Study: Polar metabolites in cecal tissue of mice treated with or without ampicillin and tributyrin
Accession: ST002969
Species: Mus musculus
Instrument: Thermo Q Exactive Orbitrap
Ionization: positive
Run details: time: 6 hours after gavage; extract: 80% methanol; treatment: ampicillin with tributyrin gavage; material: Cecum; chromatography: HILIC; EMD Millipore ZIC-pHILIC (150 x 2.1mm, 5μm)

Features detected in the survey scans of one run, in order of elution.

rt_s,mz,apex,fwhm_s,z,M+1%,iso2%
972,535.095,2.1e5,15,1,15,-
972,826.190,1.6e5,13,1,31,10
972,771.125,1.2e5,13,1,26,-
972,500.607,9.4e4,20,3,83,-
974,196.040,7.2e5,20,-,-,-
974,292.114,4.4e5,17,1,13,-
974,292.103,2.6e5,15,-,-,-
974,274.092,2.4e5,15,-,-,-
974,150.034,9.8e4,15,-,-,-
974,560.091,8.3e5,13,1,16,4
974,564.098,4.6e5,13,1,12,4
974,500.138,8.6e4,17,1,16,-
976,274.212,2.0e5,19,-,-,-
976,209.139,7.8e4,17,-,-,-
976,749.108,1.1e5,15,1,24,11
976,705.118,9.6e4,11,-,-,-
978,276.155,6.1e5,17,-,-,-
978,146.027,4.1e5,22,-,-,-
978,245.042,2.4e5,15,-,-,-
978,350.058,1.5e5,15,-,-,-
978,343.123,1.1e5,15,-,-,-
978,472.166,8.7e5,15,1,20,4
978,701.109,1.1e5,11,1,17,-
978,454.156,1.1e5,15,1,19,-
979,216.147,6.7e5,15,2,18,-
979,137.610,6.6e5,19,-,-,-
979,134.081,5.1e5,76,-,-,-
979,104.107,4.3e5,23,-,-,-
979,115.063,2.3e5,50,-,-,-
979,360.150,1.4e5,19,-,-,-
979,132.065,1.2e5,109,-,-,-
979,194.028,1.2e5,20,-,-,-
979,193.131,1.2e5,19,-,-,-
979,138.112,1.1e5,9,-,-,-
979,155.107,9.7e4,187,-,-,-
979,333.165,8.8e4,19,-,-,-
979,338.341,7.8e4,124,-,-,-
980,490.074,4.3e5,13,1,15,3
980,494.082,1.1e5,13,1,11,-
981,283.045,5.2e5,17,-,-,-
981,130.159,3.9e5,255,1,9,-
981,135.101,3.3e5,230,-,-,-
981,122.081,1.7e5,99,-,-,-
981,186.124,1.7e5,25,-,-,-
981,365.105,1.6e5,13,-,-,-
981,353.114,1.5e5,21,-,-,-
981,157.080,1.1e5,15,-,-,-
981,241.049,1.1e5,15,-,-,-
981,233.077,9.7e4,17,-,-,-
981,174.112,8.6e4,10,-,-,-
981,142.123,8.1e4,19,-,-,-
982,601.195,1.7e5,17,1,23,6
982,617.168,1.1e5,21,1,23,13
982,569.056,1.1e5,23,1,14,-
982,484.143,9.1e4,13,-,-,-
982,631.093,7.8e4,11,1,21,-
983,100.075,5.0e5,22,1,8,-
983,291.130,1.6e5,17,-,-,-
983,179.982,8.3e4,19,-,-,-
983,231.026,8.2e4,27,-,-,-
984,705.185,7.0e5,15,1,28,12
984,484.277,6.9e5,17,1,22,5
984,808.249,2.6e5,13,1,30,10
984,469.106,1.7e5,15,1,17,8
985,319.161,2.7e5,11,-,-,-
985,438.172,1.1e5,19,1,35,-
985,278.098,8.2e4,19,-,-,-
985,293.170,8.0e4,15,-,-,-
986,591.147,8.5e4,17,1,18,-
986,519.179,8.5e4,21,1,25,-
987,250.051,3.4e5,15,-,-,-
987,143.118,3.3e5,15,-,-,-
987,309.165,2.7e5,15,1,11,-
987,106.086,2.4e5,135,-,-,-
987,234.077,2.4e5,19,-,-,-
987,290.146,2.4e5,12,-,-,-
987,126.091,2.4e5,17,-,-,-
987,401.061,1.5e5,17,-,-,-
987,399.144,1.5e5,13,-,-,-
987,262.139,9.6e4,13,-,-,-
987,361.183,7.8e4,11,-,-,-
987,542.081,8.1e4,13,1,14,-
989,273.119,2.4e5,12,-,-,-
989,164.008,2.3e5,19,-,-,-
989,221.077,2.3e5,23,-,-,-
989,304.161,2.3e5,15,-,-,-
989,341.181,8.1e4,19,-,-,-
991,258.110,6.5e5,87,-,-,-
991,84.044,2.4e5,21,-,-,-
991,60.081,2.0e5,87,-,-,-
993,321.129,9.1e5,17,1,16,-
993,59.061,7.6e5,697,-,-,-
995,248.088,3.1e5,17,1,10,29
995,206.066,2.9e5,13,-,-,-
995,335.074,1.8e5,17,-,-,-
995,213.016,1.3e5,13,-,-,-
997,104.107,4.1e5,22,-,-,-
997,363.176,1.0e5,17,-,-,-
997,305.109,9.4e4,13,-,-,-
999,90.091,8.7e5,335,-,-,-
999,223.075,5.9e5,15,-,-,-
999,144.982,5.5e5,20,1,5,-
999,112.050,3.7e5,16,-,-,-
999,97.028,2.8e5,21,-,-,-
999,367.134,2.1e5,15,-,-,-
999,323.087,9.1e4,13,-,-,-
999,114.055,9.1e4,77,-,-,-
1001,324.059,6.6e5,15,1,11,-
1001,204.087,5.3e5,33,-,-,-
1001,303.155,2.9e5,22,-,-,-
1001,389.132,1.7e5,15,-,-,-
1001,98.984,1.4e5,17,-,-,-
1001,213.639,1.0e5,15,-,-,-
1001,260.053,9.5e4,16,-,-,-
1001,113.071,9.2e4,214,-,-,-
1001,276.071,8.1e4,13,-,-,-
1001,538.224,7.5e5,15,1,24,5
1003,676.336,6.1e5,22,1,6,-
1003,676.085,4.5e5,21,2,99,-
1003,676.837,2.3e5,22,-,-,-
1003,478.155,1.4e5,20,1,20,-
1003,618.073,1.1e5,22,-,-,-
1003,590.511,8.6e4,18,-,-,-
1004,243.026,2.1e5,24,-,-,-
1005,447.068,7.0e5,13,1,13,4
1005,646.195,2.5e5,24,1,24,-
1005,608.240,8.1e4,13,-,-,-
1006,84.044,2.0e5,7,-,-,-
1006,152.071,1.0e5,117,-,-,-
1006,482.170,4.0e5,16,1,22,-
1006,760.403,3.7e5,35,3,124,-
1006,706.085,9.6e4,18,-,-,-
1006,617.823,9.5e4,17,2,47,-
1006,590.711,7.7e4,18,-,-,-
1008,72.978,1.8e5,27,-,-,-
1008,58.065,1.7e5,111,-,-,-
1008,84.081,1.6e5,18,-,-,-
1008,109.028,1.4e5,20,-,-,-
1008,285.121,1.2e5,31,-,-,-
1008,543.132,7.1e5,22,1,21,8
1008,808.247,4.7e5,22,1,29,9
1008,768.653,2.0e5,18,2,55,-
1008,615.124,1.6e5,18,-,-,-
1008,768.402,1.2e5,22,-,-,-
1008,737.886,1.0e5,20,-,-,-
1008,705.939,7.9e4,20,-,-,-
1010,100.075,5.0e5,46,-,-,-
1010,303.119,4.3e5,14,1,15,-
1010,360.150,3.5e5,20,-,-,-
1010,437.133,2.8e5,13,1,27,12
1010,343.123,1.7e5,16,-,-,-
1010,249.072,1.3e5,18,-,-,-
1010,233.149,1.3e5,16,-,-,-
1010,674.814,3.0e5,14,2,58,-
1010,768.903,2.1e5,18,-,-,-
1010,706.368,9.2e4,14,-,-,-
1010,614.923,7.9e4,23,-,-,-
1011,239.139,7.8e5,161,-,-,-
1011,342.139,4.7e5,16,1,13,-
1011,132.102,4.4e5,33,1,7,-
1011,325.113,3.5e5,16,1,15,-
1011,180.087,3.0e5,20,-,-,-
1011,97.028,2.7e5,12,-,-,-
1011,145.049,2.4e5,20,-,-,-
1011,163.060,2.3e5,18,-,-,-
1011,247.104,2.2e5,14,-,-,-
1011,127.039,2.1e5,20,-,-,-
1011,243.158,1.3e5,18,-,-,-
1011,261.037,9.6e4,33,-,-,-
1011,397.145,8.6e4,16,-,-,-
1011,360.140,7.8e4,14,-,-,-
1012,458.150,3.0e5,20,1,21,-
1012,603.153,2.0e5,20,1,26,-
1012,765.205,1.9e5,22,1,35,-
1012,615.324,1.3e5,23,-,-,-
1012,440.140,1.0e5,22,-,-,-
1012,615.525,9.0e4,22,-,-,-
1013,85.028,3.8e5,18,-,-,-
1013,130.086,3.2e5,104,-,-,-
1013,205.082,1.3e5,16,-,-,-
1013,190.157,9.3e4,18,-,-,-
1013,264.071,8.6e4,20,-,-,-
1013,504.192,6.5e5,20,-,-,-
1013,770.291,2.4e5,22,1,39,12
1013,667.227,1.9e5,16,-,-,-
1013,709.254,1.3e5,20,-,-,-
1013,666.245,1.3e5,20,-,-,-
1013,649.219,1.3e5,16,1,24,-
1013,466.214,9.4e4,16,-,-,-
1013,692.243,9.0e4,20,-,-,-
1015,710.251,4.4e5,20,1,29,9
1015,562.155,2.7e5,16,1,18,-
1015,788.229,1.4e5,18,-,-,-
1015,712.286,9.6e4,20,-,-,-
1015,482.197,9.5e4,18,-,-,-
1015,823.760,8.5e4,12,-,-,-
1015,728.244,8.4e4,16,1,44,-
1017,84.081,1.3e5,41,-,-,-
1017,600.225,2.0e5,16,1,31,-
1017,676.258,2.0e5,14,1,34,-
